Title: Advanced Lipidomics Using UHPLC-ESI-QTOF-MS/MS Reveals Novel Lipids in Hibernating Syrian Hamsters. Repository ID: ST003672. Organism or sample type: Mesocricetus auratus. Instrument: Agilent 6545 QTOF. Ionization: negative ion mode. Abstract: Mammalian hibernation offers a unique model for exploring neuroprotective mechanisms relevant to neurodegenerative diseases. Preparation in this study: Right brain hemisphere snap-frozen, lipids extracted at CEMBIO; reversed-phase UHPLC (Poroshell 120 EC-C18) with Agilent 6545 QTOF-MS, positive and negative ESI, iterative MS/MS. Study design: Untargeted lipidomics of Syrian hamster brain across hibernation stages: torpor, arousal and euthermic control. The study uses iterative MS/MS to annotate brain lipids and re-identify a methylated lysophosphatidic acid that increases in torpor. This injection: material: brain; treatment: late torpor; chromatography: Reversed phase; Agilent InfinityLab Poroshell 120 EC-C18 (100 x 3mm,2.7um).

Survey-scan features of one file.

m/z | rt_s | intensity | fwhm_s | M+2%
1016.578 | 698 | 1.3e3 | 4 | -
898.623 | 699 | 4.9e3 | 3 | 21
798.602 | 699 | 4.9e3 | 2 | -
834.562 | 699 | 2.8e3 | 5 | -
916.577 | 699 | 2.4e3 | 4 | -
383.315 | 699 | 2.0e3 | 25 | -
1030.639 | 699 | 1.7e3 | 3 | -
1556.205 | 699 | 1.6e3 | 2 | -
948.635 | 699 | 1.5e3 | 3 | -
1030.673 | 699 | 1.0e3 | 3 | -
926.653 | 699 | 8.0e3 | 4 | -
974.649 | 699 | 3.8e3 | 5 | -
944.610 | 699 | 3.2e3 | 4 | -
551.484 | 699 | 3.0e3 | 4 | -
1008.656 | 699 | 2.3e3 | 4 | -
938.705 | 699 | 2.2e3 | 4 | -
1094.916 | 699 | 1.8e3 | 3 | -
1088.837 | 699 | 1.7e3 | 3 | -
1102.852 | 699 | 1.6e3 | 3 | -
1066.884 | 699 | 1.2e3 | 2 | -
896.660 | 700 | 6.0e3 | 4 | -
970.628 | 700 | 5.7e3 | 4 | -
1034.672 | 700 | 4.7e3 | 4 | 26
269.247 | 700 | 4.2e3 | 51 | -
740.558 | 700 | 3.7e3 | 5 | -
1056.653 | 700 | 3.6e3 | 4 | -
594.545 | 700 | 2.8e3 | 3 | -
983.018 | 700 | 2.3e3 | 5 | -
682.597 | 700 | 2.0e3 | 3 | -
818.592 | 700 | 1.9e3 | 3 | -
1116.867 | 700 | 9.9e2 | 3 | -
855.581 | 700 | 4.9e3 | 4 | -
741.580 | 700 | 2.0e3 | 5 | -
903.622 | 700 | 1.7e3 | 5 | -
297.278 | 700 | 1.6e3 | 27 | -
489.250 | 700 | 1.1e3 | 16 | -
1138.657 | 700 | 1.0e3 | 2 | -
990.652 | 701 | 5.3e3 | 3 | -
824.616 | 701 | 5.0e3 | 3 | -
411.276 | 701 | 3.5e3 | 19 | -
